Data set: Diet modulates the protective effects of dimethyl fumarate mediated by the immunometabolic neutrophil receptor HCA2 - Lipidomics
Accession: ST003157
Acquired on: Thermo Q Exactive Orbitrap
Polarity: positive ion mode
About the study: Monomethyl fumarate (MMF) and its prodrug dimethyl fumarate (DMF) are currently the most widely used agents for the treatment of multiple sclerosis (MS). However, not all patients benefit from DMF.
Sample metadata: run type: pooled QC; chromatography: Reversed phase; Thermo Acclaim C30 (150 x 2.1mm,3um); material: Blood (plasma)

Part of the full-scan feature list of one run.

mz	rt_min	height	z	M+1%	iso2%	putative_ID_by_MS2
1620.194	10.93	4.1e8	1	101	57
832.581	11.00	1.1e8	1	53	-	C46H84NO8P [M+Na]+
1642.175	11.00	4.9e7	1	122	63
1642.677	11.00	1.9e7	1	69	-
820.619	11.00	1.1e7	1	48	-	PC O-40:6, C48H86NO7P [M+H]+
1237.379	11.00	9.9e6	-	-	-
629.550	11.11	3.0e7	1	50	-
1618.174	11.11	2.6e7	1	100	-
809.651	11.11	1.3e7	-	-	-
906.608	11.11	1.2e7	1	43	-
1596.189	11.15	1.3e8	1	89	56
814.616	11.15	2.4e7	-	-	-
1546.178	11.15	1.7e7	1	90	43
1675.168	11.15	1.1e7	1	105	52
786.601	11.22	6.3e9	1	49	13	PC 36:2, C44H84NO8P [M+H]+
1572.194	11.22	7.9e8	1	98	50
2357.788	11.22	1.3e7	-	-	-
2358.284	11.22	1.1e7	2	263	-
2371.778	11.22	9.5e6	-	-	-
786.662	11.26	2.0e7	1	62	-
2379.770	11.26	1.7e7	2	153	-
1583.184	11.26	1.1e7	2	149	-
1594.676	11.31	2.1e7	1	73	-
1594.175	11.36	6.2e7	1	111	-
768.556	11.36	3.7e7	1	47	12
1554.147	11.36	2.4e7	1	97	48
1201.381	11.36	1.4e7	2	141	-
627.534	11.36	1.4e7	1	52	-
808.582	11.42	1.4e8	1	49	-
876.570	11.52	1.8e7	1	50	14
796.622	11.68	3.0e7	1	49	11
744.555	11.73	2.3e7	1	46	14
822.637	11.73	2.0e7	1	52	-	PC O-40:5, C48H88NO7P [M+H]+
862.632	11.73	1.4e7	1	56	17	C50H88NO8P [M+H]+
603.535	11.73	1.0e7	1	39	11
836.616	11.79	6.5e8	1	52	17
774.602	11.79	6.8e7	1	47	13
858.598	11.79	6.6e7	1	53	17
1648.223	11.79	2.7e7	1	96	53
1670.208	11.79	1.7e7	1	100	108
812.618	11.86	7.8e8	1	51	14	PC 38:3, C46H86NO8P [M+H]+
834.598	11.86	7.7e7	1	53	-	C46H86NNaO8P+
820.621	11.86	1.8e7	1	49	-	PC O-40:6, C48H86NO7P [M+H]+
1624.225	11.86	1.7e7	1	94	48
1646.207	11.86	1.4e7	1	96	-
776.560	11.86	1.4e7	1	51	11	C45H79NO7P+
902.586	11.90	1.3e7	1	54	15
794.607	11.96	1.5e7	1	53	-	C46H84NO7P [M+H]+
720.591	12.00	3.7e7	1	43	10
746.607	12.10	9.5e7	1	46	12
824.617	12.10	4.5e7	1	52	15	C47H86NO8P [M+H]+
768.589	12.10	1.5e7	1	44	-
665.513	12.36	1.3e7	1	44	10
800.618	12.45	1.2e8	1	51	14	C45H86NO8P [M+H]+
796.623	12.45	5.6e7	1	51	14
822.599	12.45	2.1e7	1	46	-	C45H86NNaO8P+
752.560	12.45	1.5e7	1	48	11
838.631	12.51	8.6e7	1	52	15
1482.906	12.51	3.2e7	1	85	37
1499.932	12.51	1.6e7	1	86	40
860.614	12.51	1.5e7	1	54	-
1504.887	12.51	1.5e7	1	86	39
812.617	12.56	3.9e8	1	51	-	C46H87NO8P+
758.223	12.56	7.2e7	1	73	60
834.598	12.56	6.8e7	1	54	-
605.475	12.61	1.4e7	1	39	8	C35H66O6 [M+Na]+
785.654	12.70	2.8e7	1	50	14
1478.871	12.74	1.0e7	1	81	37
784.584	12.79	2.5e7	1	46	-	PC 34:0, C42H84NO8P [M+Na]+
1456.890	12.79	2.1e7	1	81	34
615.496	12.79	1.3e7	1	38	-
762.602	12.84	1.6e8	1	47	12	C42H85NO8P+
772.622	12.84	2.6e7	1	45	13	C44H87NO7P+
759.638	12.84	2.0e7	1	47	13	C43H87N2O6P [M+H]+
814.629	12.89	6.6e7	1	48	14
1429.120	12.89	1.0e7	1	83	38
788.617	12.95	2.1e9	1	49	13	C44H86NO8P [M+H]+
810.597	12.95	1.7e8	1	49	-	C44H86NNaO8P+
1576.226	12.95	1.1e8	1	102	54
1598.207	12.95	6.6e7	1	97	54
1204.403	12.95	1.4e7	2	157	-
1598.710	12.95	1.4e7	1	58	23
811.667	12.99	1.5e8	1	51	15	C47H92N2O6P+
833.650	13.06	2.1e7	1	53	14	C47H91N2O6P [M+Na]+
878.586	13.11	2.2e7	1	50	12
814.633	13.34	9.6e7	1	52	14	PC 38:2, C46H88NO8P [M+H]+
785.656	13.34	2.6e7	1	49	13	SM 40:2;O2, C45H89N2O6P [M+H]+
838.631	13.34	2.3e7	1	49	23
836.614	13.34	2.1e7	1	51	-
610.540	13.40	6.2e7	1	39	8
1198.093	13.40	1.7e7	1	76	29
570.548	13.40	1.3e7	1	40	7
799.671	13.88	1.8e7	1	52	14	SM 41:2;O2, C46H91N2O6P [M+H]+
802.633	14.31	1.5e7	1	49	14	C45H89NO8P+
832.241	14.33	3.2e7	1	82	70
548.504	14.49	3.3e8	1	39	8
475.414	14.49	7.1e7	1	34	6
553.458	14.49	6.5e7	1	39	8
419.351	14.49	3.2e7	1	31	5	C27H47O3+
569.432	14.49	9.8e6	1	42	9
